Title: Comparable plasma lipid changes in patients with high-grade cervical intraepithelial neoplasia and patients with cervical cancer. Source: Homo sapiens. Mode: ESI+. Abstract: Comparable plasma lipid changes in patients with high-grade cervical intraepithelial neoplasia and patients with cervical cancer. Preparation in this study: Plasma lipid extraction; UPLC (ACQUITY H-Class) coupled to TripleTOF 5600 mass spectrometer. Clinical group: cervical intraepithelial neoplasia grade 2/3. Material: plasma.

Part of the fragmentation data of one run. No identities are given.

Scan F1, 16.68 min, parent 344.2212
327.000 | 0.27 / 327.066 | 0.27 / 327.071 | 0.32 / 327.079 | 0.32 / 327.084 | 0.32 / 327.196 | 0.53 / 327.202 | 1.00 / 327.212 | 0.42 / 344.219 | 0.58 / 344.224 | 0.79

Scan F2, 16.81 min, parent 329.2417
98.980 | 0.09 / 98.988 | 0.18 / 174.988 | 0.23 / 174.994 | 0.32 / 252.988 | 0.18 / 252.997 | 0.27 / 253.004 | 0.18 / 329.239 | 1.00 / 329.245 | 0.45

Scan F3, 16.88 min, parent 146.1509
58.068 | 0.03 / 59.066 | 0.03 / 69.035 | 0.03 / 86.065 | 0.03 / 86.099 | 0.07 / 100.115 | 0.10 / 104.105 | 0.07 / 128.147 | 0.07 / 146.150 | 0.76 / 146.153 | 1.00

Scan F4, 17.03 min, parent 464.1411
74.098 | 0.21 / 429.082 | 0.21 / 431.083 | 0.32 / 431.098 | 0.27 / 447.108 | 0.58 / 447.120 | 0.95 / 447.129 | 0.58 / 464.135 | 0.53 / 464.141 | 0.47 / 464.147 | 1.00

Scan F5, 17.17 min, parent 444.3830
59.062 | 0.24 / 185.115 | 0.38 / 427.358 | 0.20 / 427.364 | 0.34 / 427.370 | 0.48 / 427.375 | 0.48 / 427.387 | 0.28 / 444.377 | 0.86 / 444.383 | 1.00

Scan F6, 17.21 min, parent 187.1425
83.088 | 0.15 / 88.026 | 0.15 / 104.989 | 0.15 / 104.993 | 0.23 / 104.996 | 0.31 / 127.955 | 0.46 / 145.094 | 0.23 / 169.967 | 1.00 / 187.145 | 0.38

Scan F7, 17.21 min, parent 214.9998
59.061 | 1.00 / 59.067 | 0.51 / 127.110 | 0.33 / 139.920 | 0.33 / 156.949 | 0.51 / 173.128 | 0.33

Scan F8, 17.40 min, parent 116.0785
72.080 | 0.04 / 72.085 | 0.04 / 74.098 | 1.00

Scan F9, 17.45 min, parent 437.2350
181.020 | 0.28 / 228.985 | 0.18 / 301.145 | 0.18 / 377.123 | 0.28 / 377.189 | 0.18 / 379.195 | 0.28 / 437.233 | 1.00 / 437.239 | 0.91

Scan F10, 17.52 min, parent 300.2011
89.059 | 0.11 / 133.082 | 0.11 / 177.111 | 0.14 / 240.080 | 0.08 / 242.042 | 0.11 / 283.173 | 1.00 / 283.187 | 0.27 / 283.265 | 0.05 / 300.200 | 0.57

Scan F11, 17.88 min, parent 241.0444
139.992 | 0.26 / 139.998 | 0.35 / 163.997 | 0.43 / 180.976 | 0.61 / 180.982 | 0.43 / 181.014 | 0.48 / 181.020 | 1.00 / 181.024 | 0.57 / 181.028 | 0.39 / 241.044 | 0.65

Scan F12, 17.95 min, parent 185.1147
58.072 | 0.05 / 84.085 | 0.16 / 105.031 | 0.05 / 126.088 | 0.10 / 170.097 | 0.10 / 185.115 | 1.00
